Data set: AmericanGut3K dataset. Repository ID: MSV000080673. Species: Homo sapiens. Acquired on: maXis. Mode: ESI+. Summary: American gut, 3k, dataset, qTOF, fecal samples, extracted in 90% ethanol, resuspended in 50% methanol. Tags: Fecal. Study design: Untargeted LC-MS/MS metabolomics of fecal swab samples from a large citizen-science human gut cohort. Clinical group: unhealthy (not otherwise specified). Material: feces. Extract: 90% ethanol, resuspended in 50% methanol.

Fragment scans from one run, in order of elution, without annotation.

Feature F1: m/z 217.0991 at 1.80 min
peak,ProductMz,Relative
1,118.083,91
2,120.085,110
3,121.068,91
4,131.001,91
5,151.933,85
6,193.121,119
7,204.107,97
8,206.941,100
9,217.103,999

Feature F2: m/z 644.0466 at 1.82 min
peak,ProductMz,Relative
1,342.887,382
2,454.991,581
3,464.907,436
4,544.942,400
5,545.847,418
6,563.875,327
7,596.736,309
8,602.023,981
9,613.202,309
10,641.010,999

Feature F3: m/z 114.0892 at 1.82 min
peak,ProductMz,Relative
1,90.949,89
2,95.044,72
3,100.936,46
4,114.090,999

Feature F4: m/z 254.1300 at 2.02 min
peak,ProductMz,Relative
1,87.041,66
2,89.058,293
3,103.037,443
4,119.069,64
5,131.068,184
6,133.084,429
7,147.063,124
8,151.097,104
9,177.107,94
10,195.120,70
11,207.119,107
12,221.138,44
13,235.115,42
14,239.147,999

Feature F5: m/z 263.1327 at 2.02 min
peak,ProductMz,Relative
1,85.063,35
2,93.994,40
3,155.976,34
4,163.101,32
5,169.030,47
6,187.070,42
7,191.963,35
8,207.000,40
9,239.082,37
10,261.128,999
11,263.135,440

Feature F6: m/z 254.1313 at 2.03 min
peak,ProductMz,Relative
1,87.043,120
2,89.058,432
3,103.038,336
4,121.084,141
5,131.069,131
6,133.083,429
7,147.062,30
8,177.111,108
9,195.124,71
10,207.121,225
11,208.123,38
12,235.114,107
13,239.147,999
14,254.130,35

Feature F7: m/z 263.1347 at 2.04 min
peak,ProductMz,Relative
1,135.001,24
2,193.069,28
3,220.075,25
4,261.129,999
5,263.134,338

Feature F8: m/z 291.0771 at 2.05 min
peak,ProductMz,Relative
1,88.992,47
2,127.074,31
3,133.016,47
4,177.038,32
5,203.056,56
6,221.068,51
7,221.089,38
8,231.081,104
9,232.058,31
10,233.072,40
11,272.872,33
12,288.978,44
13,289.087,999
14,291.079,360

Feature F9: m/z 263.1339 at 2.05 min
peak,ProductMz,Relative
1,166.092,25
2,225.127,21
3,231.106,21
4,257.951,21
5,261.130,999
6,263.133,295

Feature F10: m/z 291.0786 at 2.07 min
peak,ProductMz,Relative
1,115.005,64
2,143.108,59
3,148.903,71
4,151.024,64
5,200.012,81
6,207.054,138
7,208.055,69
8,219.028,76
9,231.086,257
10,232.087,67
11,246.121,64
12,289.089,999
13,289.151,62
14,291.077,466

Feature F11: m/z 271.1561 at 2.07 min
peak,ProductMz,Relative
1,87.042,98
2,89.058,133
3,103.037,351
4,119.069,40
5,121.084,134
6,131.068,97
7,133.084,225
8,147.064,111
9,207.121,284
10,208.123,47
11,235.117,285
12,253.126,999
13,254.124,120
14,255.131,56

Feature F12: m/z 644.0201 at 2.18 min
peak,ProductMz,Relative
1,194.982,87
2,289.085,96
3,328.821,81
4,351.434,90
5,441.044,84
6,481.105,81
7,491.017,115
8,518.979,81
9,521.944,84
10,546.115,103
11,554.580,90
12,576.955,106
13,602.027,103
14,644.013,999

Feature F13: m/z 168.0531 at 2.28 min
peak,ProductMz,Relative
1,84.958,114
2,86.973,63
3,89.055,51
4,96.995,42
5,107.082,49
6,116.958,53
7,126.042,87
8,126.054,74
9,136.038,42
10,139.052,61
11,145.965,59
12,154.061,57
13,157.977,36
14,168.052,999

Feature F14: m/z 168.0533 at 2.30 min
peak,ProductMz,Relative
1,84.956,59
2,90.048,30
3,109.062,35
4,113.031,34
5,115.008,44
6,115.053,32
7,117.034,47
8,126.041,211
9,132.981,66
10,139.052,88
11,148.056,119
12,155.037,37
13,158.975,49
14,168.053,999

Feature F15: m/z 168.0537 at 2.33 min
peak,ProductMz,Relative
1,84.960,209
2,117.037,80
3,123.082,113
4,133.031,66
5,139.050,113
6,143.997,72
7,144.967,66
8,145.007,85
9,146.041,85
10,148.054,77
11,149.024,110
12,151.095,99
13,163.029,83
14,168.052,999

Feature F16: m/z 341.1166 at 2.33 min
peak,ProductMz,Relative
1,93.073,144
2,165.076,144
3,177.066,203
4,204.891,79
5,211.132,89
6,230.141,106
7,239.151,72
8,273.132,96
9,278.987,65
10,297.113,79
11,316.335,72
12,330.681,175
13,339.098,86
14,341.117,999

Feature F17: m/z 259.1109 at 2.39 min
peak,ProductMz,Relative
1,124.082,53
2,159.079,70
3,175.032,67
4,235.079,87
5,259.112,999

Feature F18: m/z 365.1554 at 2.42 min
peak,ProductMz,Relative
1,131.000,52
2,185.027,54
3,209.016,42
4,217.103,42
5,225.070,38
6,231.091,63
7,237.972,65
8,244.059,47
9,275.109,44
10,306.158,38
11,343.112,49
12,363.110,68
13,363.160,999
14,365.157,774

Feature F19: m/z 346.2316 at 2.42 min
peak,ProductMz,Relative
1,89.058,409
2,90.062,30
3,133.084,404
4,134.089,49
5,177.111,202
6,178.117,28
7,221.136,55
8,239.148,49
9,283.173,49
10,327.200,999
11,328.203,284
12,329.205,37
13,344.225,73

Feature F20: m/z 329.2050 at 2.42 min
peak,ProductMz,Relative
1,89.058,964
2,90.061,88
3,131.065,26
4,133.085,999
5,134.089,96
6,135.102,22
7,177.109,346
8,178.115,23
9,221.137,59
10,239.150,43
11,283.173,60
12,284.179,24
13,327.199,720
14,329.205,45

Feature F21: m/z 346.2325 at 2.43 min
peak,ProductMz,Relative
1,89.058,278
2,133.084,330
3,134.088,27
4,177.110,149
5,178.113,23
6,221.136,38
7,239.149,34
8,283.172,22
9,327.200,999
10,328.203,246
11,329.204,44
12,344.225,77

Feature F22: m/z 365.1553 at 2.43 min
peak,ProductMz,Relative
1,305.155,82
2,363.161,999
3,365.155,497

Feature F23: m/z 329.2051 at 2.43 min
peak,ProductMz,Relative
1,89.058,987
2,90.062,62
3,133.085,999
4,134.088,119
5,177.110,360
6,178.114,41
7,221.137,56
8,239.147,58
9,283.173,68
10,327.201,983
11,329.206,55

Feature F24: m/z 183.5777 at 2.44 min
peak,ProductMz,Relative
1,97.968,187
2,113.969,85
3,117.034,92
4,126.047,164
5,127.043,80
6,135.053,167
7,139.048,259
8,141.960,152
9,143.996,85
10,144.937,82
11,145.015,169
12,148.054,127
13,161.063,999
14,163.028,82

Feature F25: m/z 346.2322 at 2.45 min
peak,ProductMz,Relative
1,89.058,400
2,90.062,21
3,133.084,395
4,134.088,43
5,177.110,176
6,221.137,43
7,239.148,33
8,283.176,30
9,327.200,999
10,328.203,278
11,329.207,43
12,344.226,53

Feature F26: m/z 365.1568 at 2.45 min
peak,ProductMz,Relative
1,305.155,125
2,306.157,27
3,363.161,999
4,365.159,130

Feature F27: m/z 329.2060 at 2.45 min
peak,ProductMz,Relative
1,89.058,786
2,90.062,43
3,131.069,26
4,133.084,999
5,134.087,91
6,177.110,338
7,178.116,48
8,195.118,34
9,221.136,71
10,239.149,69
11,265.160,20
12,283.173,103
13,327.200,952
14,329.204,25

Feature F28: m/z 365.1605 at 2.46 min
peak,ProductMz,Relative
1,305.156,126
2,306.162,20
3,363.162,999
4,365.163,76

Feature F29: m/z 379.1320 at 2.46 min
peak,ProductMz,Relative
1,189.046,49
2,261.121,27
3,275.110,30
4,291.117,24
5,298.121,20
6,319.137,146
7,320.137,31
8,334.170,21
9,377.086,32
10,377.140,999
11,379.134,515

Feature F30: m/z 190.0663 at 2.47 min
peak,ProductMz,Relative
1,138.029,48
2,139.051,320
3,149.964,41
4,155.051,55
5,161.065,215
6,162.065,45
7,166.977,34
8,167.064,34
9,167.974,41
10,176.981,31
11,190.066,999
